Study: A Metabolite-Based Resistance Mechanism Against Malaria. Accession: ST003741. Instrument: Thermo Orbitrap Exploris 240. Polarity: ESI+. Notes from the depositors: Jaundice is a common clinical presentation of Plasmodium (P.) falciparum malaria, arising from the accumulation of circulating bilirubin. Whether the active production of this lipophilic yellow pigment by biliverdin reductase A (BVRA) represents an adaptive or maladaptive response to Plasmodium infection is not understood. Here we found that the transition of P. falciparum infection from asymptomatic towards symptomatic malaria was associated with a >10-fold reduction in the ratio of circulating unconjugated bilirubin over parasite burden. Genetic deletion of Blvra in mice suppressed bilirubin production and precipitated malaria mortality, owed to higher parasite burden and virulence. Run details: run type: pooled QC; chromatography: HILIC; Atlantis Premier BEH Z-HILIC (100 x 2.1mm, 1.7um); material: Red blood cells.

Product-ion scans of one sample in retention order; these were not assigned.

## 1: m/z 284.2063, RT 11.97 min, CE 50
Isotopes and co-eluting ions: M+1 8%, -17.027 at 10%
#peak_mz,Rel. Int.
53.450,97.4
60.887,100.0

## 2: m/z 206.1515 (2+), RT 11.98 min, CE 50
#peak_mz,Rel. Int.
58.065,27.5
59.073,3.4
60.081,10.5
70.065,16.4
84.081,36.1
98.078,2.2
128.107,2.4
138.091,3.9
183.149,5.7
184.157,4.2
206.152,100.0
240.171,2.2
241.153,9.9
318.818,1.9

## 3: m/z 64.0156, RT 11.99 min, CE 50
#peak_mz,Rel. Int.
46.123,100.0

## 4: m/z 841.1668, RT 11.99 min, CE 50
#peak_mz,Rel. Int.
416.454,92.7
497.227,81.8
525.428,87.9
616.969,100.0
750.327,96.0

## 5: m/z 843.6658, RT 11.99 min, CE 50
#peak_mz,Rel. Int.
110.071,100.0
338.928,43.0
589.465,39.7
633.001,38.5
681.736,39.4
729.324,41.2

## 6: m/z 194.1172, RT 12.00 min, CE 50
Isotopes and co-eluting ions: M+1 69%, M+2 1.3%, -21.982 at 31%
#peak_mz,Rel. Int.
58.065,26.1
107.049,29.6
120.000,8.5
135.044,100.0
194.117,80.8

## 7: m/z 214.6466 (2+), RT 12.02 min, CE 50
#peak_mz,Rel. Int.
60.634,71.6
69.307,100.0
86.540,79.7
118.316,82.1
236.763,76.1
287.509,78.0

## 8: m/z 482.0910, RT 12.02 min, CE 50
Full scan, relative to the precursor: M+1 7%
#peak_mz,Rel. Int.
70.087,97.6
79.872,100.0

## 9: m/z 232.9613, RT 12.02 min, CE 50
#peak_mz,Rel. Int.
50.028,77.9
88.588,75.8
97.029,100.0

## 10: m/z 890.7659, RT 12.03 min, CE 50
#peak_mz,Rel. Int.
616.817,100.0

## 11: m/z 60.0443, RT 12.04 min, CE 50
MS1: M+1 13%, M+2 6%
#peak_mz,Rel. Int.
42.034,1.6
43.018,34.4
60.044,100.0

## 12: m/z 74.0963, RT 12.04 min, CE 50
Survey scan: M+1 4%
#peak_mz,Rel. Int.
46.065,10.5
74.096,100.0

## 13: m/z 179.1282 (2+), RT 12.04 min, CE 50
#peak_mz,Rel. Int.
70.065,22.9
84.081,100.0
86.678,17.2
89.552,20.6
102.281,22.9
144.720,20.2
147.613,27.0
152.071,25.3

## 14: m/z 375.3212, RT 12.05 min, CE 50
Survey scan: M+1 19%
#peak_mz,Rel. Int.
53.636,87.6
56.034,98.2
56.621,91.9
56.855,91.7
60.107,83.4
68.787,88.4
84.010,95.8
90.170,100.0
91.134,97.1
109.798,97.0
288.535,97.2

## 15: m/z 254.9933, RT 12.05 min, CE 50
#peak_mz,Rel. Int.
58.028,81.0
62.022,77.0
155.998,94.2
164.997,100.0

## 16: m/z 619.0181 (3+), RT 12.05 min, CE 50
#peak_mz,Rel. Int.
364.306,77.4
428.284,77.7
1619.851,100.0

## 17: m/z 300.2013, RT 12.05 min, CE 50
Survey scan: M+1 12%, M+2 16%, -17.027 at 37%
#peak_mz,Rel. Int.
61.723,95.3
94.341,95.4
94.360,100.0
98.736,87.3
102.112,93.8
261.743,90.8

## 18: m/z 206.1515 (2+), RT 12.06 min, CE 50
#peak_mz,Rel. Int.
58.065,26.5
60.081,10.6
70.065,17.0
84.081,32.5
85.065,2.9
128.107,3.2
138.090,2.7
153.274,2.3
183.149,2.9
184.157,5.2
206.152,100.0
241.154,8.8
280.888,2.3
352.221,2.6

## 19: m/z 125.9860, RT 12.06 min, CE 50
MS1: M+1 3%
#peak_mz,Rel. Int.
47.002,26.1
94.911,26.8
108.045,100.0

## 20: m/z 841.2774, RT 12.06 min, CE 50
#peak_mz,Rel. Int.
2013.963,78.2
5233.292,100.0

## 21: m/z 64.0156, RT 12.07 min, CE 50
#peak_mz,Rel. Int.
40.393,88.2
53.559,100.0

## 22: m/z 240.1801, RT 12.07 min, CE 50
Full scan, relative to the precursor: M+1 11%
#peak_mz,Rel. Int.
60.022,54.2
62.606,46.1
126.698,50.4
168.045,70.2
228.423,100.0

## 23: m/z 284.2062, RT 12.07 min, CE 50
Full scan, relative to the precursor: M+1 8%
#peak_mz,Rel. Int.
144.751,81.3
150.124,81.8
182.227,81.3
185.497,85.2
224.994,100.0

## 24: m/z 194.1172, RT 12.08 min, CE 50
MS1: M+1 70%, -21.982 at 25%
#peak_mz,Rel. Int.
58.065,34.3
107.049,26.8
135.044,100.0
189.126,7.5
194.117,60.2

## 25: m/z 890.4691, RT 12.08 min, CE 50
#peak_mz,Rel. Int.
820.654,100.0

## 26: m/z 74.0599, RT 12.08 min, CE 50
#peak_mz,Rel. Int.
46.065,100.0

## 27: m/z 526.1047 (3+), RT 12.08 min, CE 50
#peak_mz,Rel. Int.
156.618,93.2
188.813,97.8
280.883,100.0
710.177,89.3

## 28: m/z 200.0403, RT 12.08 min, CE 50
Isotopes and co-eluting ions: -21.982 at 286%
#peak_mz,Rel. Int.
50.105,35.5
70.385,32.6
89.459,36.0
138.378,32.1
200.042,100.0

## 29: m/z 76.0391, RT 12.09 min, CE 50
#peak_mz,Rel. Int.
76.040,100.0

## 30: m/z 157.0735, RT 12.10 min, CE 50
#peak_mz,Rel. Int.
83.061,4.4
84.058,2.3
84.064,10.5
94.048,6.1
96.064,10.2
110.071,25.0
111.075,100.0

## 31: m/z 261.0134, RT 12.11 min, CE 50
#peak_mz,Rel. Int.
61.410,97.3
76.262,95.1
103.654,87.3
161.198,100.0

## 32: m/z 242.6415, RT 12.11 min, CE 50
#peak_mz,Rel. Int.
58.065,97.7
74.084,33.9
84.081,100.0
88.039,46.5
240.170,38.7

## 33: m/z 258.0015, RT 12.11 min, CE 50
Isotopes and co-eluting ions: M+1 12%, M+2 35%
#peak_mz,Rel. Int.
56.243,42.1
61.076,46.8
72.595,46.6
75.649,43.9
130.743,42.1
168.007,100.0
168.990,49.8
203.317,41.9

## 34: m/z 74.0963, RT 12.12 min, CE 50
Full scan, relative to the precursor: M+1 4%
#peak_mz,Rel. Int.
46.065,10.9
74.096,100.0

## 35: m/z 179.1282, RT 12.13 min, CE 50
#peak_mz,Rel. Int.
46.189,64.5
56.623,64.0
69.299,72.5
70.065,72.7
74.747,63.8
84.081,100.0
120.513,68.7
125.340,60.2
135.056,64.6

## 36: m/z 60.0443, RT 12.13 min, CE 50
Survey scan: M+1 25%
#peak_mz,Rel. Int.
41.916,0.8
42.034,1.7
43.018,35.4
60.044,100.0

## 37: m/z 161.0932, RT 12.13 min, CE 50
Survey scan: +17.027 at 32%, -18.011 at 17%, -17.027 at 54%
#peak_mz,Rel. Int.
42.341,18.7
53.284,19.8
64.380,21.1
114.085,100.0
115.088,34.5
116.594,19.6
132.345,18.0
132.789,17.8
143.663,21.4

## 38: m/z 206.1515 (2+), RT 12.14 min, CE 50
#peak_mz,Rel. Int.
58.065,34.1
60.081,7.7
70.065,22.1
84.081,35.5
102.313,3.9
128.108,4.4
155.357,3.6
183.150,4.8
184.157,6.6
206.152,100.0
221.876,4.0
241.154,10.6
350.615,4.1
377.078,3.7

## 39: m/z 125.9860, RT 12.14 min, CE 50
#peak_mz,Rel. Int.
41.995,27.3
80.050,36.9
108.044,100.0

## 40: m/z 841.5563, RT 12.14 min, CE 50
#peak_mz,Rel. Int.
1811.336,72.2
3334.062,69.5
3832.383,76.9
5149.896,75.2
5908.860,100.0

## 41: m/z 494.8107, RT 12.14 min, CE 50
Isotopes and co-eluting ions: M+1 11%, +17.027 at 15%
#peak_mz,Rel. Int.
55.287,89.2
56.204,87.9
69.366,100.0
69.449,78.2
73.108,80.0
232.744,95.0
249.412,89.4
249.521,87.1

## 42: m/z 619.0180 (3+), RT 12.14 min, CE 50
#peak_mz,Rel. Int.
237.307,77.5
269.784,85.3
641.063,95.5
969.005,89.6
1638.470,100.0

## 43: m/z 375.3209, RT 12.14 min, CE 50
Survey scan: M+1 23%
#peak_mz,Rel. Int.
66.903,94.8
95.085,99.5
207.808,100.0
367.667,87.5

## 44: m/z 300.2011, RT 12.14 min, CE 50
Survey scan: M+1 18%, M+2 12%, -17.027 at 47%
#peak_mz,Rel. Int.
59.963,84.0
66.276,83.9
70.456,87.9
125.156,100.0
155.464,85.4

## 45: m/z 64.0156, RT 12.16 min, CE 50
#peak_mz,Rel. Int.
41.783,100.0
42.405,97.7
49.151,91.5
54.797,83.2

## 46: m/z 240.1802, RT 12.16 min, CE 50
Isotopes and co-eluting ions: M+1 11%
#peak_mz,Rel. Int.
52.100,80.7
57.540,70.5
57.912,67.9
59.300,79.5
60.151,71.7
87.377,80.6
90.063,77.2
168.044,100.0

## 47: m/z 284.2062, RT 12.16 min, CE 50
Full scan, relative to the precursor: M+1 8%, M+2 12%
#peak_mz,Rel. Int.
60.900,100.0
65.535,78.3
75.350,82.0
131.921,78.5

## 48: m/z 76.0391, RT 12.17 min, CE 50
#peak_mz,Rel. Int.
67.492,72.7
76.039,100.0

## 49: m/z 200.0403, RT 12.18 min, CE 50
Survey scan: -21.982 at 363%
#peak_mz,Rel. Int.
73.879,47.2
99.988,49.4
124.033,44.2
200.040,100.0

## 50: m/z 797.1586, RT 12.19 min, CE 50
#peak_mz,Rel. Int.
500.036,100.0
608.303,96.3

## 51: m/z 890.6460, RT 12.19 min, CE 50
#peak_mz,Rel. Int.
563.930,100.0
587.342,89.4
662.368,91.7

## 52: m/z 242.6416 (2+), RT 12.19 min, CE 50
#peak_mz,Rel. Int.
58.065,78.8
67.054,14.2
74.024,20.0
84.081,100.0
88.039,69.2
94.169,11.3
97.028,10.6
134.044,11.8
185.129,14.0
240.169,56.8
242.642,13.2
306.217,28.0
351.242,10.5
369.251,19.9

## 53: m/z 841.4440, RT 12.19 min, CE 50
#peak_mz,Rel. Int.
418.188,100.0

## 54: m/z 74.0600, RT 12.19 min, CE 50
#peak_mz,Rel. Int.
46.065,100.0
74.060,4.9

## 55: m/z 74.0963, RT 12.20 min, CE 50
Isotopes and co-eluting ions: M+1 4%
#peak_mz,Rel. Int.
46.065,11.1
74.096,100.0

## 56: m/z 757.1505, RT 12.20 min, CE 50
#peak_mz,Rel. Int.
84.081,78.8
86.096,49.6
90.018,34.4
101.009,35.0
110.071,100.0
120.081,52.1
129.101,33.8
153.960,43.3
355.983,38.1
469.568,36.1

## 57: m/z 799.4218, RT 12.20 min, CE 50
#peak_mz,Rel. Int.
84.081,41.2
86.096,31.1
110.071,100.0
120.081,21.1

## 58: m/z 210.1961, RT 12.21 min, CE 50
#peak_mz,Rel. Int.
52.562,51.0
57.695,63.9
88.830,47.4
117.286,54.7
139.123,100.0

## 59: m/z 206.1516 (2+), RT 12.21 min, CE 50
#peak_mz,Rel. Int.
58.065,23.4
60.081,6.5
62.229,3.5
70.065,18.9
84.081,26.6
151.531,3.9
206.152,100.0
224.118,4.1
241.155,8.1

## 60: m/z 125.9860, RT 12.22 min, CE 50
#peak_mz,Rel. Int.
76.944,29.6
84.960,48.5
108.045,100.0

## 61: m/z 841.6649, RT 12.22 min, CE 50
#peak_mz,Rel. Int.
562.923,100.0

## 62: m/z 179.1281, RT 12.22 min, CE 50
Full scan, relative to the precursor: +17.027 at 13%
#peak_mz,Rel. Int.
42.259,90.9
55.149,85.6
59.078,100.0
59.462,82.3
165.269,86.2

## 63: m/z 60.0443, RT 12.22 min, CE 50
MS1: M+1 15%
#peak_mz,Rel. Int.
42.034,2.2
43.018,36.0
60.044,100.0

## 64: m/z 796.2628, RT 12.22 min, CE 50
#peak_mz,Rel. Int.
101.606,98.1
136.865,92.8
196.479,100.0

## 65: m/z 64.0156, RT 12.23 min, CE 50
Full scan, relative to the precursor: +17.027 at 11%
#peak_mz,Rel. Int.
48.317,96.4
55.045,100.0

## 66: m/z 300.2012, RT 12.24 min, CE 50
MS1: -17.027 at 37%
#peak_mz,Rel. Int.
61.150,100.0
64.917,93.7
70.439,86.8
177.105,91.6
259.157,99.0

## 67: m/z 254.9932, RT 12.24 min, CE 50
#peak_mz,Rel. Int.
164.998,100.0
183.010,95.9
206.026,54.5
216.746,53.7

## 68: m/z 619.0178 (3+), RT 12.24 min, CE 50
#peak_mz,Rel. Int.
163.981,57.3
198.990,60.5
215.314,60.9
228.437,100.0
941.383,60.9
1068.298,64.7
1807.170,72.7

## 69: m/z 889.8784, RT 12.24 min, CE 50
#peak_mz,Rel. Int.
95.268,39.8
110.071,100.0
131.812,41.3
312.884,41.1
511.240,49.4

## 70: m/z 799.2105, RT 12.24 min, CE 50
#peak_mz,Rel. Int.
84.081,72.1
110.071,100.0
221.864,71.2
528.257,72.6

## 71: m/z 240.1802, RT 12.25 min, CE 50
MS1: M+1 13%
#peak_mz,Rel. Int.
63.343,83.2
67.920,78.4
88.221,80.8
94.914,100.0
98.341,98.0

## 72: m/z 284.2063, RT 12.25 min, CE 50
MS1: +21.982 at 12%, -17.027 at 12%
#peak_mz,Rel. Int.
66.338,65.2
128.542,70.8
141.486,67.8
203.354,59.4
228.425,100.0

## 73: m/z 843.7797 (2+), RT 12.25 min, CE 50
#peak_mz,Rel. Int.
172.314,98.0
220.371,88.9
223.849,75.8
228.423,100.0
269.527,68.3
769.031,75.0
866.052,82.3
939.963,85.4
1143.389,96.8

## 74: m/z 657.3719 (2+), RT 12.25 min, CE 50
#peak_mz,Rel. Int.
196.155,77.1
738.663,93.0
788.677,82.4
893.091,100.0
1031.313,86.5

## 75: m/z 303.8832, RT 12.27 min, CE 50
#peak_mz,Rel. Int.
58.065,40.1
91.054,100.0
212.238,25.0

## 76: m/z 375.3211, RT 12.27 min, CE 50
#peak_mz,Rel. Int.
51.313,100.0
56.281,96.2
124.487,99.4
132.319,97.3
151.327,94.7
246.425,97.5

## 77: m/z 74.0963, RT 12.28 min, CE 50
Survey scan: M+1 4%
#peak_mz,Rel. Int.
46.065,11.3
74.096,100.0

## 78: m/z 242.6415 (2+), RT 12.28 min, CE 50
#peak_mz,Rel. Int.
58.065,79.5
67.054,26.4
74.024,22.3
84.081,100.0
88.039,60.9
134.045,16.9
153.613,21.4
185.129,18.9
195.149,13.0
240.170,55.2
242.642,20.9
306.216,27.7
351.241,20.0
369.250,14.3

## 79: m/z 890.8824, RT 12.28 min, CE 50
#peak_mz,Rel. Int.
849.825,95.7
871.933,100.0

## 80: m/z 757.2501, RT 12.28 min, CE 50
#peak_mz,Rel. Int.
80.085,37.0
84.081,95.5
86.097,62.5
110.071,100.0
245.143,38.5
400.935,44.3
465.143,35.9

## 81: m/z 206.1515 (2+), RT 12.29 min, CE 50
#peak_mz,Rel. Int.
58.065,29.1
58.575,6.4
60.081,11.3
65.257,5.7
70.065,10.9
77.767,5.9
84.081,38.0
184.157,9.7
206.152,100.0
219.277,5.7
241.154,10.6

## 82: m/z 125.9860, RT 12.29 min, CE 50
#peak_mz,Rel. Int.
46.939,30.2
84.960,38.4
108.045,100.0

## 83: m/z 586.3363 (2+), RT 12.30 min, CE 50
#peak_mz,Rel. Int.
161.950,91.1
185.164,82.3
210.079,87.8
222.915,100.0
291.571,72.5
335.490,74.7
433.044,81.1
790.792,98.7
882.914,86.2
1093.366,77.6

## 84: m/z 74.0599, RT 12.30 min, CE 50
#peak_mz,Rel. Int.
46.065,100.0
74.060,6.3

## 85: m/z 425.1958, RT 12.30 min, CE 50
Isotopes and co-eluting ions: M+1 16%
#peak_mz,Rel. Int.
95.060,93.9
125.018,42.5
219.070,69.7
278.144,100.0

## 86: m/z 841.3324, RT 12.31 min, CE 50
#peak_mz,Rel. Int.
515.748,77.7
838.049,100.0

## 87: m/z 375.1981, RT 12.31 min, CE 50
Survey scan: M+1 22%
#peak_mz,Rel. Int.
50.566,44.7
60.879,50.4
70.065,87.5
71.848,48.0
97.638,46.8
218.301,50.3
375.199,100.0

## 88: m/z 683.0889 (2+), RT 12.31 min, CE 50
#peak_mz,Rel. Int.
148.950,96.6
157.084,79.4
159.382,79.8
174.381,79.5
189.711,78.7
193.665,79.4
268.398,94.3
333.344,80.2
346.038,82.1
685.785,86.1
804.749,100.0
983.733,79.9
1136.343,79.5
1274.744,85.7

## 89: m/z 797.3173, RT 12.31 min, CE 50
#peak_mz,Rel. Int.
412.538,76.9
444.128,75.2
451.387,85.2
485.344,87.9
527.214,80.6
543.607,84.1
546.080,78.3
599.809,92.3
616.943,100.0
621.339,83.4
659.253,73.2
667.038,79.0
706.068,94.4
730.318,80.6

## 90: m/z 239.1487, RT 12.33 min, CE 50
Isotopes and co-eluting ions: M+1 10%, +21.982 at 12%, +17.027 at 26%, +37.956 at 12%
#peak_mz,Rel. Int.
63.997,34.0
70.065,49.6
88.076,41.5
89.060,100.0
95.012,31.5
131.118,62.4

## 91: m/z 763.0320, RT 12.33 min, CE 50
#peak_mz,Rel. Int.
99.968,39.8
123.951,49.3
136.062,100.0
189.883,43.8
287.958,54.7
349.680,45.7
379.004,48.6
502.987,45.4
